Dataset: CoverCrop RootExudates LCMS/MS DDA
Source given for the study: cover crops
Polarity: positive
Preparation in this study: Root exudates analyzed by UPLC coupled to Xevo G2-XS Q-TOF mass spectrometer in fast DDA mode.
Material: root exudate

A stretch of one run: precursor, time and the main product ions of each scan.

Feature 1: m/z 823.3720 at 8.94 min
823.372:100 779.387:18 519.276:15 355.089:13 807.262:11 591.393:10 351.161:8 437.456:8 783.219:7 796.444:7

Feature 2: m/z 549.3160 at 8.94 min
239.091:100 388.259:98 505.362:79 402.186:75 392.122:71 461.254:70 210.039:59 514.352:59 281.109:55 390.139:54

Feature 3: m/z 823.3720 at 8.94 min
823.372:100 327.182:11 748.353:9 803.836:8 555.712:8 551.240:8 670.415:8 227.093:7 712.708:7 580.237:7

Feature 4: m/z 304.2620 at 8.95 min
143.087:100 91.058:41 212.254:36 95.053:30 135.101:22 119.084:20 178.054:19 132.096:18 180.125:18 260.197:17

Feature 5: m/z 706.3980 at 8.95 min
99.085:100 181.055:91 367.156:84 565.524:84 395.089:80 550.253:74 514.675:72 554.249:72 207.059:70 167.066:68

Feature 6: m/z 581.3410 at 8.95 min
581.338:100 363.184:42 299.217:30 284.067:26 361.766:24 293.155:24 337.158:24 295.197:22 353.169:22 256.143:21

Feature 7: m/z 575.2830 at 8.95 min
575.283:100 496.173:44 359.199:42 451.239:40 559.936:40 163.154:38 534.255:37 558.344:37 89.065:35 452.232:34

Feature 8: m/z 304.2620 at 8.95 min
143.086:100 207.051:54 287.259:39 287.177:34 244.134:30 178.964:26 298.127:26 121.099:25 157.110:24 223.100:24

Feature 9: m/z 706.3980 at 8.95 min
706.404:100 89.069:13 663.291:12 518.960:11 538.258:11 303.114:10 198.127:9 648.219:8 404.143:7 324.097:7

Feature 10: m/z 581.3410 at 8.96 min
581.341:100 441.100:61 460.886:58 317.249:48 385.178:47 293.160:44 343.174:38 456.213:31 543.252:31 459.218:30

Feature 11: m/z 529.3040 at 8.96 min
417.201:100 417.213:37 508.299:19 361.700:16 418.204:15 488.269:14 399.188:12 295.066:11 301.221:11 120.964:11

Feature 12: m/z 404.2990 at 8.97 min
283.257:100 283.269:74 284.266:54 148.087:10 240.117:10 282.939:10 171.034:9 386.388:9 347.162:8 222.016:7

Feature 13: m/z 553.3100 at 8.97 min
436.226:100 389.080:83 535.271:80 535.226:68 329.175:63 207.071:61 397.198:61 513.223:61 320.240:58 402.808:56

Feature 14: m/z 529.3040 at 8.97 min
417.212:100 417.200:98 529.299:97 399.211:93 317.669:65 484.267:49 349.205:46 472.775:41 260.207:40 388.089:40

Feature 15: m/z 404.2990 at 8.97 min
283.263:100 345.169:19 284.264:17 293.206:15 363.214:9 261.009:9 359.220:9 238.959:8 242.089:8 153.090:8

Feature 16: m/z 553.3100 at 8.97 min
207.070:100 309.148:69 520.674:63 177.079:55 507.299:55 516.255:53 512.281:48 426.199:47 407.669:40 373.301:36

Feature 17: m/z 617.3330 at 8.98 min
296.295:100 617.340:27 207.073:18 297.302:12 558.386:10 505.320:10 393.266:9 322.065:9 413.257:8 405.130:7

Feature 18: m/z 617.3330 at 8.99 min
296.295:100 617.327:66 297.308:27 537.178:16 347.196:14 296.314:14 519.201:12 451.215:11 326.214:11 353.226:10

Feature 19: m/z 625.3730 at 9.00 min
569.114:100 163.054:97 353.191:62 207.062:61 589.357:59 482.687:57 138.133:56 527.299:56 581.307:48 245.101:44

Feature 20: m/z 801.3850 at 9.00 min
621.422:100 703.416:75 383.192:55 676.383:37 201.107:31 670.322:28 512.281:28 621.393:26 607.412:26 343.164:24

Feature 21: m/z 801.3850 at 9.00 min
619.180:100 621.421:41 703.430:40 201.122:37 579.244:34 704.410:33 621.460:32 308.115:30 621.398:28 757.292:26

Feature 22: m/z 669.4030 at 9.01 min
669.409:100 209.119:5 469.035:4 629.297:4 564.899:4 597.665:4 217.154:3 296.919:3 446.265:3 584.244:3

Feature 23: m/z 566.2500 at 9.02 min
301.079:100 217.802:17 527.769:15 163.077:14 138.070:14 265.129:14 449.308:13 382.154:12 173.130:11 506.180:11

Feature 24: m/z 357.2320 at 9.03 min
219.141:100 135.082:95 205.158:86 191.145:77 233.151:61 233.162:59 173.132:54 148.058:52 215.138:42 243.145:42

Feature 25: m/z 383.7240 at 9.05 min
343.230:100 184.073:79 205.162:41 219.137:41 233.154:36 271.206:28 191.141:26 201.142:21 279.162:18 97.093:16

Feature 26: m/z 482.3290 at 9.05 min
361.135:100 297.297:83 296.308:15 298.304:13 298.294:9 259.176:8 175.113:8 233.123:8 299.299:8 296.293:7

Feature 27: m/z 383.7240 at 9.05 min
343.227:100 219.138:21 191.143:16 245.128:11 233.156:9 184.075:8 344.223:8 219.149:8 185.078:7 281.146:6

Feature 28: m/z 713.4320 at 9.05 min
713.431:100 533.372:12 369.163:7 596.401:7 369.152:6 367.157:6 544.285:6 590.390:6 178.135:5 371.289:5

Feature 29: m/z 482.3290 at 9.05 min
361.135:100 297.298:76 298.303:46 296.297:15 299.303:14 302.182:10 112.114:9 308.302:6 140.070:6 310.059:6

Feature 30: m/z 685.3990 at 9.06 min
435.087:100 464.149:100 345.177:91 207.072:89 188.093:81 629.413:79 564.245:75 367.154:72 669.467:72 668.508:68

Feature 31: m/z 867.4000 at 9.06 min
867.401:100 185.191:5 515.148:3 863.057:3 713.449:3 553.287:3 788.591:3 709.250:3 436.106:3 501.271:3

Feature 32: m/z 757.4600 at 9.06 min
684.619:100 370.167:72 499.146:70 425.174:69 679.677:54 594.155:52 624.198:46 641.055:46 741.314:46 678.268:45

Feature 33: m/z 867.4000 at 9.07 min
867.400:100 207.082:6 824.460:6 822.384:5 460.174:4 824.427:3 391.035:3 785.938:3 560.504:3 389.132:3

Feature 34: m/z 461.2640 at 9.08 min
379.112:100 210.920:90 361.131:67 381.109:56 380.117:52 337.059:43 210.939:40 182.195:30 349.139:29 361.148:26

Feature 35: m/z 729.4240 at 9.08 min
535.705:100 253.191:57 423.696:49 207.099:46 291.164:44 385.122:44 405.180:40 318.902:38 582.259:38 587.315:38

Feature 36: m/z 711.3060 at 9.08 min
367.151:100 711.304:64 368.162:33 245.109:21 606.802:17 432.320:12 671.319:12 199.807:10 694.298:9 277.137:9

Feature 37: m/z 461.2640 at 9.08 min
379.111:100 380.115:45 352.294:24 373.290:21 339.158:17 344.241:16 119.095:16 417.256:14 255.097:14 293.143:14

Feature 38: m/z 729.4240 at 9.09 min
229.048:100 527.200:79 177.118:67 481.055:67 507.331:66 329.080:62 351.240:57 428.220:57 479.160:57 369.157:55

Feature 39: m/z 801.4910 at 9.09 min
801.498:100 621.407:5 621.430:5 536.185:2 437.318:2 763.410:2 265.104:2 606.766:2 729.821:2 261.130:1

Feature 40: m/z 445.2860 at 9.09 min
326.339:100 363.151:59 325.335:58 325.283:51 198.105:40 365.268:35 325.348:34 167.990:31 273.144:29 380.094:28

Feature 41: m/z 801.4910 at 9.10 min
801.497:100 717.255:3 656.216:2 465.258:2 621.402:2 405.191:2 641.262:2 681.162:1 763.660:1 424.039:1

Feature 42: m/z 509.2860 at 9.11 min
509.288:100 265.181:44 354.182:38 473.292:32 337.144:28 229.049:25 147.121:23 254.141:23 166.122:21 175.020:20

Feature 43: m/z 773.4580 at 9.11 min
379.146:100 391.203:98 259.102:95 439.242:90 757.177:83 552.141:76 233.110:71 584.244:69 289.078:67 634.101:67

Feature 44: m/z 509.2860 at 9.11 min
469.270:100 277.226:76 367.156:69 412.236:69 492.295:68 478.682:65 498.819:65 155.110:63 474.404:60 466.252:53

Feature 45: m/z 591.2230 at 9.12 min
265.110:100 207.061:35 207.073:31 533.209:22 490.198:17 400.223:17 281.186:11 149.023:11 161.133:10 346.136:10

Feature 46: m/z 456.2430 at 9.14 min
357.146:100 374.775:91 415.224:65 376.185:30 137.058:25 286.178:25 366.729:25 83.044:23 347.228:22 221.098:20

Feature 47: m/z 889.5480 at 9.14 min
889.547:100 792.490:10 709.493:6 734.306:5 808.921:4 679.801:4 728.069:3 808.256:3 825.418:3 702.357:3

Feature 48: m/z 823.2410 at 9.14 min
699.409:100 644.233:98 484.230:95 751.052:78 276.177:67 678.833:65 681.183:62 778.435:62 564.022:60 403.176:57

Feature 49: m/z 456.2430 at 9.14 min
331.075:100 369.132:89 366.414:59 420.270:57 374.082:56 330.259:51 355.162:49 403.252:49 297.106:46 347.155:46

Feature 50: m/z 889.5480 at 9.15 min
889.546:100 791.506:6 359.179:4 845.156:4 827.835:3 579.183:3 867.394:3 566.825:2 806.915:2 585.307:2

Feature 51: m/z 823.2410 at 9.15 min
823.241:100 317.185:5 602.566:5 406.249:5 86.073:4 739.238:3 752.246:3 133.087:3 779.033:3 609.155:3

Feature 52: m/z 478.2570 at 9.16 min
388.740:100 247.094:78 429.244:74 356.137:70 373.275:54 461.335:53 148.930:48 388.238:45 429.232:42 258.141:42

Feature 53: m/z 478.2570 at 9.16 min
429.245:100 429.754:96 444.010:54 259.172:49 409.264:49 149.101:48 415.245:45 422.717:45 358.143:44 141.058:42

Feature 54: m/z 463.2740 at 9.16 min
463.270:100 197.182:58 445.292:56 322.257:53 375.287:48 309.271:45 149.036:43 366.321:41 382.318:41 271.088:39

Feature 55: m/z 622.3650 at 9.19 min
605.205:100 398.199:86 600.748:84 353.272:82 484.826:77 604.350:72 342.138:70 431.358:67 383.117:65 567.256:65

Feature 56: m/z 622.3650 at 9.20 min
622.360:100 301.082:90 534.253:54 363.048:52 252.058:49 260.053:44 335.157:36 380.316:34 529.994:34 152.084:33

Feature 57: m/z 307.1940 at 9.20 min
249.104:100 225.067:87 195.065:85 278.144:85 236.147:69 98.982:67 292.141:65 185.052:60 265.192:60 142.029:56

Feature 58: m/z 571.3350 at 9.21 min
177.121:100 531.357:90 237.208:87 353.216:79 431.113:75 538.777:73 469.275:71 141.152:62 318.066:58 195.072:56

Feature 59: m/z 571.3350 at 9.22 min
571.341:100 449.198:24 528.278:21 89.062:14 141.165:13 371.238:13 428.906:13 401.076:12 245.113:11 141.056:11

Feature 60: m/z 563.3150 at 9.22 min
522.282:100 523.232:42 441.805:38 481.255:38 485.136:38 475.355:37 221.201:35 125.009:33 360.253:32 515.367:28

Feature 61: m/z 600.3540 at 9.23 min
559.221:100 571.540:93 426.116:91 375.218:82 566.350:70 196.096:68 301.095:65 511.242:61 537.367:58 584.394:58

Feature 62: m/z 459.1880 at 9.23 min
377.187:100 115.969:33 376.175:27 153.096:15 376.189:13 242.071:12 395.259:11 378.176:11 301.185:10 355.174:10

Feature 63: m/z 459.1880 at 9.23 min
377.184:100 378.182:31 336.152:13 378.199:11 335.154:7 376.174:7 378.161:7 336.167:6 187.153:6 376.188:6

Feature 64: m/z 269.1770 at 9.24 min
200.118:100 81.069:62 185.117:56 123.119:51 183.119:46 82.021:45 93.071:44 188.115:41 240.151:41 186.105:39

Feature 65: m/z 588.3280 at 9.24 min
439.161:100 98.991:93 113.054:71 548.290:66 357.172:57 403.185:56 546.112:56 364.161:54 123.120:50 228.203:50

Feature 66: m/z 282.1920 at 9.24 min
107.083:100 134.099:98 267.041:79 81.068:66 95.088:66 172.119:64 121.104:58 282.195:55 83.088:50 205.203:46

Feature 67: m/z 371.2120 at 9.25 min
191.155:100 268.272:94 244.061:90 206.094:88 313.241:79 90.053:73 331.243:67 354.301:63 123.092:62 133.090:62

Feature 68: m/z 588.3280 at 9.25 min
435.316:100 95.091:94 467.174:81 357.155:77 306.210:74 547.241:72 226.119:71 426.354:65 504.253:65 555.779:58

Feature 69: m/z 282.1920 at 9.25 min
109.108:100 133.104:82 107.090:68 125.060:67 195.119:59 121.109:57 134.095:56 224.160:55 226.123:49 123.122:47

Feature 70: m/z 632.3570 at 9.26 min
356.728:100 551.273:82 603.253:69 495.692:64 451.245:62 482.573:61 592.229:54 323.115:49 574.263:49 591.166:49

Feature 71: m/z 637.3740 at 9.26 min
597.358:100 147.066:47 619.328:43 593.226:39 111.080:37 498.284:36 156.030:32 467.278:30 372.177:27 181.130:26

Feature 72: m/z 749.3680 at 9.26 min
415.213:100 416.224:23 416.211:18 669.313:12 709.295:11 691.310:10 731.400:9 357.146:9 519.176:8 227.135:8

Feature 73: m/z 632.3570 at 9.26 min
377.157:100 335.182:82 615.347:81 387.226:75 424.083:75 615.398:58 598.581:56 568.316:54 625.700:49 615.907:47

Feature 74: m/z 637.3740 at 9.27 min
619.400:100 574.338:97 363.122:85 601.367:73 574.214:69 514.078:66 414.195:63 320.282:56 334.087:53 160.100:45

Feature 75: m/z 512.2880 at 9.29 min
453.976:100 125.142:58 384.318:43 277.098:35 99.049:27 249.109:27 373.157:26 452.306:26 374.699:23 125.102:22

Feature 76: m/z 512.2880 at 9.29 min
420.259:100 504.799:92 101.059:85 469.345:80 361.210:74 452.238:72 467.260:69 120.095:67 374.207:64 364.213:57

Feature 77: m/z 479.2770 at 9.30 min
351.132:100 479.284:74 351.148:43 439.215:27 439.243:17 262.187:17 419.229:14 353.130:12 123.122:12 438.190:11

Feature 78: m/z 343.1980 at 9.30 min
117.077:100 280.116:88 135.114:72 326.139:57 262.251:52 187.074:38 287.121:38 303.257:36 214.098:35 301.110:34

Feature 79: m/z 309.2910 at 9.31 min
268.304:100 267.111:75 224.142:49 86.097:45 174.065:45 277.101:45 98.990:41 177.071:37 292.120:37 109.071:34

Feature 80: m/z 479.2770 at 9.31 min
351.130:100 172.121:28 352.135:20 317.123:17 418.260:17 479.277:14 349.190:13 462.304:13 393.196:12 351.161:11

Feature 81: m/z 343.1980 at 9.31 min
91.059:100 283.158:62 121.109:61 145.033:54 216.877:54 257.094:52 162.124:51 260.170:47 266.114:45 175.047:44

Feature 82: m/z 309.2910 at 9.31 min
151.087:100 191.138:59 205.053:56 292.121:42 165.034:41 131.093:40 292.212:40 177.060:38 212.094:37 268.299:37

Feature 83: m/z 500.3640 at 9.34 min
482.383:100 464.376:42 208.134:30 483.384:17 465.379:10 126.055:10 483.409:9 384.296:7 419.125:6 210.087:5

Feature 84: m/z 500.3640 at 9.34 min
482.381:100 208.139:42 482.399:41 464.369:38 483.401:38 465.383:34 483.379:26 210.088:25 126.054:21 244.165:16

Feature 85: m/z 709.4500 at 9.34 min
692.296:100 499.319:90 375.114:70 357.142:64 376.181:52 619.373:49 515.221:47 584.317:41 689.778:41 455.176:40

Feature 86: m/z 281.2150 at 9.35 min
95.091:100 202.052:65 212.113:65 109.100:50 91.055:35 177.060:35 81.069:34 83.089:32 95.084:29 161.132:28

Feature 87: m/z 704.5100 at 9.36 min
563.505:100 133.091:43 564.503:33 663.370:15 239.241:15 413.204:15 357.152:13 508.548:12 623.350:12 221.139:11

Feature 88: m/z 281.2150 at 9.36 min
95.086:100 133.107:95 107.085:76 223.217:55 241.100:53 81.068:47 168.094:42 120.047:41 134.099:39 97.106:38

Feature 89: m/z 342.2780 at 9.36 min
190.131:100 243.156:89 301.083:68 325.130:58 301.067:52 227.073:50 284.179:49 302.076:47 203.085:38 324.160:37

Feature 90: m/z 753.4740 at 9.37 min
453.541:100 625.323:100 694.322:91 317.144:78 433.196:74 421.267:67 737.246:66 643.312:62 238.192:48 379.281:48

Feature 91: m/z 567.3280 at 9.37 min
270.310:100 373.132:84 183.183:75 227.201:65 426.234:65 246.108:63 257.216:60 383.122:59 87.084:54 315.172:54

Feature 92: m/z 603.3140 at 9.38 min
603.319:100 389.202:43 331.089:39 576.664:32 581.337:32 449.215:32 531.338:28 463.242:27 563.369:25 270.320:24

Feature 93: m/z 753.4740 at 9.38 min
660.161:100 398.165:94 673.313:93 722.349:93 679.289:90 717.369:78 736.489:75 596.082:71 357.148:65 707.256:65

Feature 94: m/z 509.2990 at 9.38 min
366.163:100 291.158:94 463.327:89 245.214:83 135.082:80 374.225:78 319.160:70 97.101:67 254.145:61 371.683:61

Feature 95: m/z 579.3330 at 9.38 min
521.265:100 443.341:90 263.092:87 414.192:81 447.249:61 563.227:61 520.187:54 390.203:51 437.230:49 483.239:48

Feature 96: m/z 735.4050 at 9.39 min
735.412:100 689.291:5 169.091:4 601.756:4 260.102:4 516.182:4 694.189:4 397.251:3 653.263:3 444.197:3

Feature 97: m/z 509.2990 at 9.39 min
261.226:100 112.119:97 247.830:90 428.312:78 480.232:78 449.295:75 444.218:73 423.219:67 469.208:63 468.206:62

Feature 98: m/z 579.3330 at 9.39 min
254.072:100 566.734:98 389.278:94 298.165:85 549.907:79 518.774:77 379.208:73 537.294:73 345.223:69 438.172:65

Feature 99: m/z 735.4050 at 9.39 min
735.399:100 417.232:15 496.225:13 617.066:13 497.214:12 688.438:11 273.132:11 700.347:9 396.900:7 519.180:7

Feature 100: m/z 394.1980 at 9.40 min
296.258:100 214.258:22 297.267:18 100.043:6 161.105:5 307.240:5 313.287:5 222.187:5 215.255:4 296.285:4

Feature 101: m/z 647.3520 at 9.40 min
321.146:100 514.222:92 451.235:89 466.193:85 528.745:82 619.151:78 373.238:72 507.789:57 564.361:55 406.272:52

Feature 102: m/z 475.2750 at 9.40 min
475.281:100 352.136:54 431.292:25 352.146:22 234.090:19 405.050:18 353.140:17 204.166:14 353.130:13 99.085:12

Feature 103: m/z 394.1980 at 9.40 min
296.258:100 297.262:23 100.038:16 214.255:10 100.043:8 297.251:8 223.143:5 247.066:4 337.249:4 85.103:4

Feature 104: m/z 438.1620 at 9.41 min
357.148:100 394.191:28 394.203:16 410.178:16 224.946:15 421.259:11 378.248:9 395.202:9 397.212:8 266.168:8

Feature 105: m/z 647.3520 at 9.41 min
647.357:100 237.167:16 410.148:16 538.950:14 453.251:11 518.955:11 404.092:9 363.222:9 309.126:9 257.200:8

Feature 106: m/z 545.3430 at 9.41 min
261.202:100 441.293:77 199.125:74 509.230:66 484.073:62 526.446:60 459.367:55 295.190:51 516.945:51 443.769:48

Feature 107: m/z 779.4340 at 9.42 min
702.373:100 601.256:95 510.279:74 662.298:66 379.283:61 529.408:61 451.299:57 717.207:57 501.157:56 699.297:48

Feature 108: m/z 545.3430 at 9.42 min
498.304:100 465.242:86 507.327:86 429.149:76 331.236:74 349.709:72 500.331:72 203.107:70 327.841:70 455.792:70

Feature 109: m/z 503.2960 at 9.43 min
445.312:100 457.221:74 177.117:70 97.101:68 463.309:68 422.152:66 463.232:66 381.098:64 417.208:62 431.329:62

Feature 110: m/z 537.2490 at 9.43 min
301.192:100 481.209:100 377.220:85 537.243:84 138.062:77 307.028:76 477.282:71 527.231:64 313.285:62 294.194:42

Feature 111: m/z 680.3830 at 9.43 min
680.374:100 580.946:39 552.143:33 654.789:33 221.143:30 283.231:30 189.163:29 314.293:28 662.413:28 495.214:27

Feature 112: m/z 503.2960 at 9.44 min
421.157:100 351.166:88 435.210:88 326.180:84 100.115:74 168.040:74 201.940:74 268.155:69 461.217:65 341.235:61

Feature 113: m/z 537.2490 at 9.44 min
313.176:100 295.165:98 327.245:89 406.688:83 493.262:79 437.230:78 412.271:68 357.143:67 438.247:65 373.275:59

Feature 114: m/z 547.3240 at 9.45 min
229.054:100 273.143:89 105.077:84 506.271:84 488.341:82 261.116:76 464.229:76 387.113:73 355.104:69 498.282:64

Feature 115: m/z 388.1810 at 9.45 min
277.106:100 165.058:64 207.064:56 244.100:23 276.123:21 306.143:21 306.127:19 274.108:14 278.101:13 125.058:13

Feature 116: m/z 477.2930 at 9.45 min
477.291:100 246.197:56 417.214:47 354.127:43 357.167:36 428.212:35 320.159:33 416.364:32 291.148:30 437.314:25

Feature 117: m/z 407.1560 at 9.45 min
351.127:100 296.152:51 255.114:39 366.150:39 366.136:30 267.169:23 335.175:22 207.119:20 255.106:18 268.061:17

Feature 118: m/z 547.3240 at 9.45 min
479.258:100 503.313:100 463.240:95 366.308:90 381.178:79 139.008:74 507.312:71 220.173:69 323.164:69 355.156:69
